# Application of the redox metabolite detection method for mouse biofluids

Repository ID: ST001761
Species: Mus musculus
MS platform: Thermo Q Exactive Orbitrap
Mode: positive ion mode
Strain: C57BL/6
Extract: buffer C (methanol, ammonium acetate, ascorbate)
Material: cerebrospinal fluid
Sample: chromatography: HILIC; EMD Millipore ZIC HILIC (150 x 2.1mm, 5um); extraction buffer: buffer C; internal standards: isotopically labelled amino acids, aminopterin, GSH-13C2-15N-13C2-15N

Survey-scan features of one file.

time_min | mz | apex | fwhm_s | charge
17.79 | 143.070 | 1.5e4 | 11 | -
17.82 | 430.887 | 1.5e4 | 17 | -
17.82 | 212.986 | 1.5e4 | 14 | -
17.82 | 175.096 | 1.4e4 | 9 | -
17.84 | 418.892 | 3.0e4 | 100 | -
17.84 | 74.097 | 2.9e4 | 30 | -
17.84 | 126.066 | 1.7e4 | 26 | -
17.84 | 213.148 | 1.5e4 | 50 | -
17.84 | 153.102 | 1.5e4 | 15 | -
17.84 | 229.143 | 1.5e4 | 14 | -
17.87 | 476.198 | 2.2e4 | 205 | -
17.87 | 760.217 | 1.9e4 | 15 | -
17.87 | 144.102 | 1.8e4 | 29 | -
17.87 | 129.127 | 1.7e4 | 23 | -
17.90 | 117.070 | 1.7e4 | 21 | -
17.90 | 207.174 | 1.6e4 | 8 | -
17.90 | 340.267 | 1.6e4 | 38 | -
17.90 | 156.102 | 1.6e4 | 14 | -
17.90 | 234.134 | 1.6e4 | 38 | -
17.90 | 159.157 | 1.5e4 | 15 | -
17.90 | 227.163 | 1.4e4 | 14 | -
17.92 | 280.983 | 6.0e4 | 192 | -
17.92 | 172.141 | 1.6e4 | 47 | -
17.92 | 170.925 | 1.6e4 | 59 | -
17.92 | 221.138 | 1.5e4 | 21 | -
17.92 | 121.040 | 1.5e4 | 14 | -
17.92 | 154.050 | 1.5e4 | 11 | -
17.95 | 249.108 | 5.5e4 | 15 | -
17.95 | 576.409 | 2.5e4 | 32 | -
17.95 | 185.127 | 2.2e4 | 35 | -
17.95 | 156.150 | 2.2e4 | 33 | -
17.95 | 332.331 | 1.9e4 | 21 | -
17.95 | 403.305 | 1.9e4 | 11 | -
17.95 | 322.294 | 1.8e4 | 26 | -
17.95 | 149.071 | 1.7e4 | 57 | -
17.95 | 114.111 | 1.6e4 | 17 | -
17.97 | 342.139 | 4.0e4 | 6 | -
17.97 | 297.948 | 1.9e4 | 75 | -
17.97 | 278.268 | 1.7e4 | 30 | -
17.97 | 127.050 | 1.6e4 | 9 | -
18.00 | 143.154 | 2.2e4 | 72 | -
18.00 | 230.175 | 1.5e4 | 15 | -
18.00 | 166.086 | 1.4e4 | 17 | -
18.00 | 415.917 | 1.4e4 | 24 | -
18.02 | 221.017 | 4.6e4 | 121 | -
18.02 | 126.091 | 1.9e4 | 137 | -
18.02 | 181.159 | 1.5e4 | 53 | -
18.02 | 124.112 | 1.5e4 | 6 | -
18.02 | 136.112 | 1.5e4 | 29 | -
18.05 | 240.096 | 1.8e4 | 15 | -
18.05 | 139.087 | 1.8e4 | 27 | -
18.07 | 250.994 | 3.7e4 | 133 | -
18.07 | 185.165 | 3.1e4 | 69 | -
18.07 | 312.899 | 2.1e4 | 87 | -
18.07 | 453.874 | 2.0e4 | 57 | -
18.07 | 129.102 | 1.8e4 | 17 | -
18.07 | 261.120 | 1.6e4 | 53 | -
18.07 | 247.226 | 1.6e4 | 29 | -
18.07 | 173.165 | 1.5e4 | 15 | -
18.10 | 177.039 | 3.0e4 | 20 | -
18.10 | 168.138 | 2.0e4 | 83 | -
18.12 | 390.877 | 1.9e4 | 131 | -
18.12 | 416.871 | 1.9e4 | 8 | -
18.12 | 153.066 | 1.8e4 | 33 | -
18.12 | 212.164 | 1.8e4 | 23 | -
18.12 | 129.127 | 1.7e4 | 8 | -
18.12 | 150.091 | 1.6e4 | 68 | -
18.12 | 96.044 | 1.5e4 | 20 | -
18.12 | 532.384 | 1.4e4 | 11 | -
18.12 | 304.936 | 1.4e4 | 20 | -
18.15 | 338.907 | 1.6e4 | 12 | -
18.15 | 152.071 | 1.5e4 | 45 | -
18.15 | 275.942 | 1.5e4 | 18 | -
18.17 | 269.004 | 2.2e4 | 149 | -
18.17 | 199.997 | 1.9e4 | 12 | -
18.20 | 194.154 | 1.5e4 | 9 | -
18.22 | 239.128 | 1.9e4 | 66 | -
18.22 | 124.076 | 1.8e4 | 29 | -
18.22 | 262.165 | 1.7e4 | 62 | -
18.22 | 535.264 | 1.6e4 | 33 | -
18.22 | 284.221 | 1.6e4 | 9 | -
18.22 | 214.032 | 1.5e4 | 14 | -
18.25 | 186.149 | 2.9e4 | 198 | -
18.25 | 156.102 | 2.2e4 | 63 | -
18.25 | 137.071 | 2.1e4 | 74 | -
18.25 | 127.087 | 1.9e4 | 39 | -
18.27 | 125.038 | 2.0e4 | 39 | -
18.27 | 278.268 | 1.9e4 | 62 | -
18.27 | 149.096 | 1.6e4 | 33 | -
18.30 | 203.143 | 2.8e4 | 54 | -
18.30 | 223.096 | 2.3e4 | 113 | -
18.30 | 218.895 | 2.2e4 | 94 | -
18.30 | 166.046 | 2.2e4 | 63 | -
18.30 | 337.940 | 1.9e4 | 59 | -
18.30 | 434.832 | 1.8e4 | 14 | -
18.30 | 211.952 | 1.7e4 | 23 | -
18.30 | 117.102 | 1.5e4 | 18 | -
18.30 | 198.962 | 1.4e4 | 12 | -
18.32 | 196.967 | 6.1e4 | 140 | -
18.32 | 124.041 | 2.2e4 | 47 | -
